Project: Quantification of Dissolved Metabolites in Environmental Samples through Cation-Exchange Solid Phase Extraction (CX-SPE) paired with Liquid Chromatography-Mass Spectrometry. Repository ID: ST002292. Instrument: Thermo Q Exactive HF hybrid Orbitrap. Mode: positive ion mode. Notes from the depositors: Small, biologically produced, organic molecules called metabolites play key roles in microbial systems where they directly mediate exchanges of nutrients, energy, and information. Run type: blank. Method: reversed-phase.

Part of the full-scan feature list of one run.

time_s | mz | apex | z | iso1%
58 | 170.517 | 1.7e5 | - | -
58 | 182.025 | 1.6e5 | - | -
58 | 132.004 | 1.6e5 | - | -
58 | 146.118 | 1.3e5 | - | -
58 | 97.515 | 8.8e4 | - | -
58 | 260.095 | 4.8e5 | - | -
58 | 298.201 | 3.3e5 | 1 | 23
58 | 128.019 | 3.2e5 | - | -
58 | 188.563 | 2.3e5 | - | -
58 | 129.979 | 1.5e5 | - | -
58 | 100.025 | 1.1e5 | - | -
58 | 99.014 | 1.1e5 | - | -
58 | 167.963 | 1.1e5 | - | -
58 | 214.253 | 9.4e4 | - | -
58 | 218.975 | 3.8e5 | - | -
58 | 255.944 | 2.0e5 | - | -
58 | 195.959 | 2.0e5 | - | -
58 | 200.165 | 1.9e5 | - | -
58 | 213.924 | 1.3e5 | - | -
58 | 236.985 | 1.2e5 | - | -
58 | 180.990 | 9.4e4 | - | -
58 | 213.970 | 8.0e4 | - | -
58 | 155.994 | 8.0e4 | - | -
58 | 237.000 | 7.8e4 | - | -
58 | 116.002 | 4.2e5 | - | -
58 | 199.079 | 2.6e5 | - | -
58 | 196.133 | 2.4e5 | - | -
58 | 337.017 | 2.1e5 | - | -
58 | 162.007 | 1.7e5 | - | -
58 | 185.042 | 1.4e5 | - | -
58 | 172.108 | 1.3e5 | - | -
58 | 260.001 | 1.3e5 | - | -
58 | 378.044 | 1.2e5 | - | -
58 | 147.055 | 1.1e5 | - | -
58 | 184.986 | 1.1e5 | - | -
58 | 214.016 | 9.7e4 | - | -
58 | 195.968 | 9.4e4 | - | -
58 | 147.990 | 8.4e4 | - | -
59 | 152.107 | 3.0e5 | - | -
59 | 169.097 | 2.8e5 | - | -
59 | 165.046 | 1.9e5 | - | -
59 | 120.981 | 1.8e5 | - | -
59 | 175.079 | 1.7e5 | - | -
59 | 110.522 | 1.2e5 | - | -
59 | 338.012 | 1.1e5 | - | -
59 | 151.950 | 9.3e4 | - | -
59 | 298.042 | 8.6e4 | - | -
59 | 113.071 | 8.1e4 | - | -
59 | 339.069 | 3.4e5 | 1 | 14
59 | 136.051 | 3.3e5 | - | -
59 | 153.066 | 2.9e5 | - | -
59 | 136.076 | 1.6e5 | - | -
59 | 148.039 | 1.5e5 | - | -
59 | 218.012 | 1.4e5 | - | -
59 | 350.012 | 1.4e5 | - | -
59 | 312.181 | 1.4e5 | - | -
59 | 160.987 | 1.3e5 | - | -
59 | 173.063 | 1.3e5 | - | -
59 | 232.928 | 9.5e4 | - | -
59 | 194.975 | 9.5e4 | - | -
59 | 165.055 | 9.2e4 | - | -
59 | 174.953 | 8.9e4 | - | -
59 | 391.039 | 8.6e4 | - | -
59 | 186.124 | 8.2e4 | - | -
59 | 97.008 | 7.8e4 | - | -
59 | 100.510 | 7.6e4 | - | -
59 | 123.081 | 3.0e5 | - | -
59 | 255.011 | 2.9e5 | - | -
59 | 141.102 | 2.9e5 | - | -
59 | 172.956 | 2.7e5 | - | -
59 | 258.134 | 2.4e5 | - | -
59 | 149.953 | 1.5e5 | - | -
59 | 316.053 | 1.3e5 | - | -
59 | 149.940 | 9.8e4 | - | -
59 | 94.046 | 8.8e4 | - | -
59 | 157.047 | 8.6e4 | - | -
59 | 142.976 | 8.6e4 | - | -
59 | 111.541 | 8.6e4 | - | -
59 | 153.033 | 8.0e4 | - | -
59 | 178.123 | 7.9e4 | - | -
60 | 156.138 | 4.7e5 | - | -
60 | 99.513 | 1.9e5 | - | -
60 | 338.996 | 1.6e5 | - | -
60 | 212.165 | 1.4e5 | - | -
60 | 201.123 | 1.3e5 | - | -
60 | 246.043 | 1.1e5 | - | -
60 | 380.023 | 1.0e5 | - | -
60 | 358.939 | 8.9e4 | - | -
60 | 142.086 | 4.9e5 | - | -
60 | 186.058 | 3.1e5 | - | -
60 | 254.175 | 1.9e5 | - | -
60 | 121.086 | 1.8e5 | - | -
60 | 241.127 | 1.2e5 | - | -
60 | 181.097 | 9.7e4 | - | -
60 | 150.055 | 9.0e4 | - | -
60 | 141.091 | 8.8e4 | - | -
60 | 148.097 | 8.7e4 | - | -
60 | 101.071 | 5.0e5 | - | -
60 | 217.089 | 4.8e5 | - | -
60 | 228.033 | 4.5e5 | - | -
60 | 266.139 | 2.5e5 | - | -
60 | 334.978 | 2.4e5 | - | -
60 | 396.969 | 2.2e5 | - | -
60 | 516.990 | 9.6e4 | - | -
60 | 314.950 | 8.5e4 | - | -
61 | 125.071 | 4.2e5 | - | -
61 | 281.974 | 3.0e5 | - | -
61 | 345.991 | 2.4e5 | - | -
61 | 156.077 | 2.1e5 | - | -
61 | 342.945 | 1.9e5 | - | -
61 | 325.034 | 1.9e5 | - | -
61 | 146.027 | 1.2e5 | - | -
61 | 237.087 | 1.1e5 | - | -
61 | 234.113 | 1.0e5 | - | -
61 | 174.055 | 9.3e4 | - | -
61 | 673.051 | 8.9e4 | - | -
61 | 365.031 | 4.6e5 | - | -
61 | 313.991 | 3.6e5 | - | -
61 | 179.082 | 2.3e5 | - | -
61 | 120.056 | 1.6e5 | - | -
61 | 311.493 | 1.6e5 | - | -
61 | 142.061 | 1.4e5 | - | -
61 | 294.980 | 9.0e4 | - | -
61 | 536.084 | 8.2e4 | - | -
61 | 184.043 | 8.1e4 | - | -
61 | 336.979 | 7.6e4 | - | -
61 | 240.948 | 7.6e4 | - | -
61 | 101.060 | 5.0e5 | - | -
61 | 327.980 | 4.1e5 | - | -
61 | 678.989 | 3.8e5 | 1 | 25
61 | 245.121 | 3.5e5 | - | -
61 | 542.022 | 2.7e5 | - | -
61 | 302.488 | 2.5e5 | - | -
61 | 220.097 | 2.5e5 | - | -
61 | 332.002 | 2.0e5 | - | -
61 | 188.071 | 2.0e5 | - | -
61 | 366.024 | 1.9e5 | - | -
61 | 355.976 | 1.8e5 | - | -
61 | 483.968 | 1.2e5 | - | -
61 | 315.957 | 1.2e5 | - | -
61 | 326.994 | 1.2e5 | - | -
61 | 383.971 | 1.2e5 | - | -
61 | 400.038 | 1.0e5 | - | -
61 | 93.045 | 9.1e4 | - | -
61 | 119.090 | 9.0e4 | - | -
61 | 661.962 | 8.9e4 | - | -
61 | 348.964 | 8.7e4 | - | -
61 | 297.947 | 8.4e4 | - | -
61 | 465.986 | 8.2e4 | - | -
62 | 237.054 | 4.5e5 | - | -
62 | 524.995 | 4.4e5 | 1 | 22
62 | 380.000 | 2.9e5 | - | -
62 | 165.030 | 2.2e5 | - | -
62 | 171.113 | 2.1e5 | - | -
62 | 477.979 | 2.0e5 | - | -
62 | 246.965 | 1.7e5 | - | -
62 | 197.063 | 1.3e5 | - | -
62 | 539.960 | 8.8e4 | - | -
62 | 110.097 | 7.9e4 | - | -
62 | 456.074 | 4.7e5 | - | -
62 | 220.027 | 4.7e5 | - | -
62 | 439.048 | 4.6e5 | 1 | 18
62 | 250.108 | 3.4e5 | - | -
62 | 329.018 | 2.9e5 | - | -
62 | 238.074 | 2.9e5 | - | -
62 | 228.123 | 2.8e5 | - | -
62 | 444.003 | 1.8e5 | - | -
62 | 485.017 | 1.6e5 | - | -
62 | 505.950 | 1.3e5 | - | -
62 | 469.980 | 1.3e5 | - | -
62 | 346.968 | 1.2e5 | - | -
62 | 224.983 | 1.2e5 | - | -
62 | 501.979 | 1.2e5 | - | -
62 | 343.007 | 1.2e5 | - | -
62 | 461.030 | 1.1e5 | - | -
62 | 244.028 | 1.0e5 | - | -
62 | 459.968 | 9.3e4 | - | -
62 | 226.144 | 3.9e5 | - | -
62 | 516.967 | 3.6e5 | - | -
62 | 307.023 | 3.3e5 | - | -
62 | 306.002 | 2.2e5 | - | -
62 | 348.050 | 2.1e5 | - | -
62 | 495.057 | 1.8e5 | - | -
62 | 355.018 | 1.2e5 | - | -
62 | 203.012 | 9.1e4 | - | -
62 | 235.169 | 7.9e4 | - | -
63 | 141.047 | 5.2e5 | - | -
63 | 142.098 | 3.6e5 | - | -
63 | 125.060 | 3.1e5 | - | -
63 | 141.034 | 2.8e5 | - | -
63 | 154.123 | 1.4e5 | - | -
63 | 272.092 | 1.2e5 | - | -
63 | 231.043 | 1.2e5 | - | -
63 | 159.113 | 9.1e4 | - | -
63 | 174.149 | 8.7e4 | - | -
63 | 205.053 | 8.5e4 | - | -
63 | 314.160 | 7.9e4 | - | -
63 | 154.050 | 3.3e5 | - | -
63 | 113.024 | 3.1e5 | - | -
63 | 137.071 | 1.4e5 | - | -
63 | 128.036 | 1.0e5 | - | -
63 | 141.055 | 9.9e4 | - | -
63 | 245.084 | 9.6e4 | - | -
63 | 186.149 | 2.9e5 | - | -
63 | 261.181 | 2.0e5 | - | -
63 | 398.022 | 1.7e5 | - | -
63 | 232.154 | 1.6e5 | - | -
63 | 194.045 | 1.6e5 | - | -
63 | 412.001 | 8.9e4 | - | -
64 | 99.045 | 4.6e5 | - | -
64 | 142.123 | 4.4e5 | - | -
64 | 233.121 | 3.1e5 | - | -
64 | 182.118 | 2.3e5 | - | -
64 | 141.066 | 1.7e5 | - | -
64 | 196.028 | 1.6e5 | - | -
64 | 106.066 | 1.1e5 | - | -
64 | 227.139 | 8.1e4 | - | -
64 | 284.186 | 3.2e5 | - | -
64 | 133.086 | 2.8e5 | - | -
64 | 177.112 | 2.1e5 | - | -
64 | 279.075 | 1.2e5 | - | -
64 | 116.529 | 9.4e4 | - | -
64 | 119.031 | 8.8e4 | - | -
64 | 200.071 | 8.7e4 | - | -
64 | 209.092 | 7.8e4 | - | -
64 | 590.037 | 1.6e5 | - | -
64 | 127.050 | 9.1e4 | - | -
65 | 117.041 | 4.0e5 | - | -
65 | 191.075 | 3.4e5 | - | -
65 | 115.076 | 3.0e5 | - | -
65 | 453.069 | 2.8e5 | - | -
65 | 209.102 | 2.5e5 | - | -
65 | 112.076 | 2.3e5 | - | -
65 | 132.102 | 2.1e5 | - | -
65 | 135.548 | 1.3e5 | - | -
65 | 95.061 | 1.2e5 | - | -
65 | 114.128 | 1.2e5 | - | -
65 | 428.016 | 1.2e5 | - | -
65 | 117.091 | 1.2e5 | - | -
65 | 221.075 | 1.2e5 | - | -
65 | 160.133 | 1.2e5 | - | -
65 | 167.069 | 8.7e4 | - | -
65 | 151.039 | 7.9e4 | - | -
65 | 123.539 | 5.2e5 | - | -
65 | 136.087 | 4.7e5 | - | -
65 | 233.038 | 3.9e5 | - | -
65 | 113.065 | 3.8e5 | - | -
65 | 238.180 | 3.2e5 | - | -
65 | 254.160 | 3.1e5 | - | -
65 | 126.041 | 3.1e5 | - | -
65 | 231.084 | 3.0e5 | - | -
65 | 179.567 | 2.9e5 | - | -
65 | 135.102 | 2.8e5 | - | -
65 | 154.098 | 2.8e5 | - | -
65 | 215.028 | 2.8e5 | - | -
65 | 132.073 | 2.5e5 | - | -
65 | 256.154 | 2.4e5 | - | -
65 | 114.049 | 2.2e5 | - | -
65 | 272.027 | 2.2e5 | - | -
65 | 114.534 | 2.2e5 | - | -
65 | 269.086 | 2.1e5 | - | -
65 | 127.021 | 2.1e5 | - | -
65 | 232.583 | 2.0e5 | - | -
65 | 170.562 | 2.0e5 | - | -
65 | 272.149 | 2.0e5 | - | -
65 | 219.054 | 1.7e5 | - | -
65 | 144.052 | 1.7e5 | - | -
65 | 147.056 | 1.7e5 | - | -
65 | 232.081 | 1.6e5 | - | -
65 | 215.110 | 1.3e5 | - | -
65 | 180.159 | 1.2e5 | - | -
65 | 159.054 | 1.2e5 | - | -
65 | 231.000 | 1.2e5 | - | -
65 | 234.077 | 1.1e5 | - | -
65 | 308.016 | 1.0e5 | - | -
65 | 246.070 | 9.9e4 | - | -
65 | 198.076 | 7.7e4 | - | -
65 | 157.084 | 4.3e5 | - | -
65 | 286.165 | 1.5e5 | - | -
65 | 116.547 | 1.3e5 | - | -
65 | 146.980 | 9.1e4 | - | -
65 | 102.055 | 9.0e4 | - | -
65 | 185.129 | 7.8e4 | - | -
65 | 155.068 | 7.8e4 | - | -
65 | 189.094 | 1.9e5 | - | -
65 | 184.043 | 8.6e4 | - | -
65 | 208.118 | 8.2e4 | - | -
66 | 191.139 | 3.2e5 | - | -
66 | 140.034 | 2.5e5 | - | -
66 | 168.063 | 1.6e5 | - | -
66 | 218.139 | 1.4e5 | - | -
66 | 273.116 | 7.8e4 | - | -
66 | 264.160 | 2.8e5 | - | -
66 | 113.060 | 2.5e5 | - | -
66 | 204.066 | 8.7e4 | - | -
66 | 256.100 | 5.2e5 | 1 | 13
66 | 303.126 | 1.9e5 | - | -
66 | 239.049 | 1.7e5 | - | -
66 | 227.048 | 1.6e5 | - | -
66 | 110.522 | 1.5e5 | - | -
66 | 338.012 | 1.1e5 | - | -
66 | 175.050 | 1.1e5 | - | -
67 | 228.160 | 2.8e5 | - | -
67 | 218.012 | 2.5e5 | - | -
67 | 260.001 | 8.8e4 | - | -
67 | 127.125 | 3.5e5 | - | -
67 | 173.130 | 3.1e5 | - | -
67 | 212.128 | 2.7e5 | - | -
67 | 241.017 | 2.0e5 | - | -
67 | 202.108 | 1.6e5 | - | -
67 | 145.012 | 9.6e4 | - | -
67 | 258.043 | 9.6e4 | - | -
67 | 109.092 | 8.9e4 | - | -
67 | 168.138 | 5.1e5 | 1 | 10
67 | 204.123 | 1.7e5 | - | -
67 | 137.096 | 1.2e5 | - | -
67 | 209.129 | 1.1e5 | - | -
68 | 325.017 | 4.6e5 | 1 | 14
68 | 469.005 | 1.6e5 | - | -
68 | 318.983 | 1.1e5 | - | -
68 | 159.113 | 8.0e4 | - | -
68 | 265.980 | 7.9e4 | - | -
68 | 283.990 | 2.7e5 | - | -
68 | 485.000 | 1.1e5 | - | -
68 | 311.985 | 8.8e4 | - | -
68 | 313.023 | 8.4e4 | - | -
68 | 322.979 | 3.8e5 | - | -
68 | 170.118 | 3.1e5 | - | -
68 | 168.066 | 2.2e5 | - | -
68 | 302.001 | 1.8e5 | - | -
68 | 353.012 | 1.4e5 | - | -
68 | 297.996 | 1.3e5 | - | -
68 | 291.029 | 9.6e4 | - | -
68 | 380.974 | 8.0e4 | - | -
69 | 144.102 | 4.7e5 | - | -
69 | 268.191 | 2.2e5 | - | -
69 | 222.076 | 1.8e5 | - | -
69 | 312.217 | 1.3e5 | - | -
69 | 186.124 | 2.7e5 | - | -
69 | 113.071 | 1.3e5 | - | -
69 | 139.087 | 1.2e5 | - | -
69 | 280.155 | 2.2e5 | - | -
69 | 243.105 | 2.1e5 | - | -
69 | 224.165 | 1.4e5 | - | -
69 | 110.522 | 1.3e5 | - | -
69 | 239.139 | 8.0e4 | - | -
70 | 184.003 | 1.3e5 | - | -
70 | 195.077 | 9.4e4 | - | -
70 | 280.191 | 2.6e5 | 1 | 23
70 | 203.110 | 1.5e5 | - | -
70 | 307.103 | 8.8e4 | - | -
70 | 183.048 | 8.0e4 | - | -
71 | 103.087 | 2.0e5 | - | -
71 | 180.066 | 1.8e5 | - | -
71 | 122.097 | 1.5e5 | - | -
71 | 195.959 | 1.3e5 | - | -
71 | 236.985 | 8.4e4 | - | -
71 | 299.164 | 2.4e5 | - | -
71 | 151.953 | 1.4e5 | - | -
71 | 149.955 | 1.2e5 | - | -
71 | 279.101 | 1.1e5 | - | -
72 | 206.102 | 1.5e5 | - | -
72 | 160.987 | 8.2e4 | - | -
72 | 178.086 | 2.3e5 | - | -
72 | 255.944 | 1.6e5 | - | -
72 | 210.170 | 1.3e5 | - | -
72 | 187.094 | 1.2e5 | - | -
72 | 165.112 | 2.3e5 | - | -
72 | 131.930 | 8.3e4 | - | -
73 | 97.029 | 4.5e5 | - | -
73 | 213.925 | 1.0e5 | - | -
73 | 338.996 | 9.6e4 | - | -
73 | 99.014 | 8.2e4 | - | -
73 | 189.094 | 1.8e5 | - | -
73 | 188.071 | 1.7e5 | - | -
73 | 183.988 | 8.1e4 | - | -
73 | 117.091 | 2.0e5 | - | -
73 | 228.032 | 1.4e5 | - | -
73 | 152.128 | 1.4e5 | - | -
73 | 153.066 | 8.4e4 | - | -
74 | 180.160 | 5.1e5 | 1 | 8
74 | 190.090 | 1.6e5 | - | -
74 | 166.123 | 1.5e5 | - | -
74 | 173.063 | 8.8e4 | - | -
74 | 226.053 | 1.1e5 | - | -
74 | 215.090 | 5.2e5 | - | -
74 | 214.180 | 9.7e4 | - | -
74 | 203.023 | 9.2e4 | - | -
74 | 204.150 | 9.2e4 | - | -
75 | 187.079 | 3.7e5 | - | -
75 | 192.102 | 2.5e5 | - | -
75 | 296.186 | 2.3e5 | - | -
75 | 350.049 | 1.6e5 | - | -
75 | 312.217 | 1.5e5 | - | -
75 | 188.032 | 1.1e5 | - | -
75 | 183.048 | 1.1e5 | - | -
75 | 391.075 | 1.0e5 | - | -
75 | 116.071 | 4.2e5 | - | -
75 | 166.050 | 3.9e5 | - | -
75 | 148.039 | 3.1e5 | - | -
